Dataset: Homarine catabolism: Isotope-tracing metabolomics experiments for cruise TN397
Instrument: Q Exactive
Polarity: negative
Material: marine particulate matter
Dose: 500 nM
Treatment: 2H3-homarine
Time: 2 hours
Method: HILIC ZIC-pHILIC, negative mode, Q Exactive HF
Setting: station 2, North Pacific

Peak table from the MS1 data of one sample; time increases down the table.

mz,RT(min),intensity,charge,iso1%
96.0193,5.94,6.6e4,-,-
116.0343,5.94,6.4e4,-,-
112.0587,5.94,6.4e4,-,-
131.0434,5.94,6.3e4,-,-
164.0570,5.94,5.3e4,-,-
170.0466,5.94,4.7e4,-,-
148.0702,5.95,6.3e4,-,-
215.0935,5.95,4.9e4,-,-
213.0738,5.97,1.2e5,-,-
149.0541,5.97,5.8e4,-,-
61.0431,5.97,5.7e4,-,-
116.9335,5.97,5.1e4,-,-
61.2216,5.98,5.6e4,-,-
61.0017,6.00,1.7e5,-,-
214.0813,6.00,9.3e4,-,-
61.0269,6.03,9.5e4,-,-
152.0379,6.03,6.6e4,-,-
82.9598,6.03,6.3e4,-,-
140.9854,6.03,6.0e4,-,-
152.0015,6.04,1.3e5,-,-
66.0166,6.04,5.5e4,-,-
150.0301,6.06,7.9e4,-,-
237.0892,6.06,5.7e4,-,-
229.0844,6.06,5.5e4,-,-
93.0196,6.07,1.0e5,-,-
152.0821,6.07,6.2e4,-,-
180.0772,6.07,6.1e4,-,-
126.0664,6.07,5.3e4,-,-
119.0479,6.07,5.2e4,-,-
173.0575,6.07,4.7e4,-,-
114.9352,6.09,8.4e4,-,-
199.0619,6.09,5.6e4,-,-
137.0540,6.09,5.4e4,-,-
126.0300,6.09,4.7e4,-,-
223.0739,6.09,4.5e4,-,-
87.0440,6.10,4.9e5,-,-
171.1384,6.10,7.7e4,-,-
77.9685,6.10,5.5e4,-,-
115.0058,6.10,4.4e4,-,-
61.0269,6.12,1.0e5,-,-
